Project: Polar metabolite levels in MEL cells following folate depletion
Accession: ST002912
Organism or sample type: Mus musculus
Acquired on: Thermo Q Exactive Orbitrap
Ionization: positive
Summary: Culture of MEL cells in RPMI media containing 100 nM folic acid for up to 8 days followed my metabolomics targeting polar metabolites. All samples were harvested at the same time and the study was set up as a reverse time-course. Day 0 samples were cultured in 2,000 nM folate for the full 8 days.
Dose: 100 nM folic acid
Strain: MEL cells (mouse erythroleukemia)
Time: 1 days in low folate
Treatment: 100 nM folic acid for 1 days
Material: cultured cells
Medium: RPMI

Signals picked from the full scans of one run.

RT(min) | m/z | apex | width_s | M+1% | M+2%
10.31 | 292.102 | 1.6e5 | 17 | - | -
10.31 | 332.156 | 8.3e4 | 14 | - | -
10.31 | 282.118 | 6.9e4 | 11 | - | -
10.33 | 422.036 | 5.8e5 | 13 | - | -
10.33 | 149.023 | 5.2e5 | 284 | - | -
10.33 | 205.082 | 3.6e5 | 30 | - | -
10.33 | 192.080 | 3.4e5 | 25 | - | -
10.33 | 274.092 | 2.6e5 | 14 | 23 | -
10.33 | 168.065 | 2.5e5 | 16 | - | -
10.33 | 652.052 | 2.1e5 | 21 | - | -
10.33 | 148.067 | 2.0e5 | 18 | - | -
10.33 | 158.154 | 2.0e5 | 532 | - | -
10.33 | 760.583 | 1.9e5 | 21 | - | -
10.33 | 184.158 | 1.2e5 | 9 | - | -
10.33 | 125.071 | 1.1e5 | 44 | - | -
10.33 | 187.080 | 1.0e5 | 9 | - | -
10.33 | 248.032 | 9.4e4 | 14 | - | -
10.33 | 240.142 | 8.9e4 | 180 | - | -
10.33 | 256.175 | 8.9e4 | 31 | - | -
10.33 | 460.269 | 7.6e4 | 38 | - | -
10.33 | 343.295 | 7.4e4 | 23 | - | -
10.33 | 358.233 | 7.2e4 | 7 | - | -
10.33 | 616.073 | 7.2e4 | 9 | - | -
10.33 | 358.980 | 7.1e4 | 48 | - | -
10.33 | 314.084 | 7.0e4 | 7 | - | -
10.33 | 311.269 | 6.8e4 | 9 | - | -
10.33 | 680.479 | 6.8e4 | 14 | - | -
10.33 | 482.405 | 6.6e4 | 14 | - | -
10.33 | 400.242 | 6.5e4 | 14 | - | -
10.33 | 306.075 | 6.0e4 | 7 | - | -
10.33 | 414.037 | 5.7e4 | 5 | - | -
10.33 | 364.136 | 5.7e4 | 39 | - | -
10.37 | 184.082 | 6.2e5 | 11 | - | -
10.37 | 171.005 | 5.4e5 | 14 | - | -
10.37 | 192.050 | 3.0e5 | 55 | - | -
10.37 | 194.117 | 2.8e5 | 532 | - | -
10.37 | 631.073 | 2.5e5 | 16 | - | -
10.37 | 192.987 | 1.7e5 | 9 | - | -
10.37 | 188.032 | 1.5e5 | 11 | - | -
10.37 | 103.955 | 1.4e5 | 181 | - | -
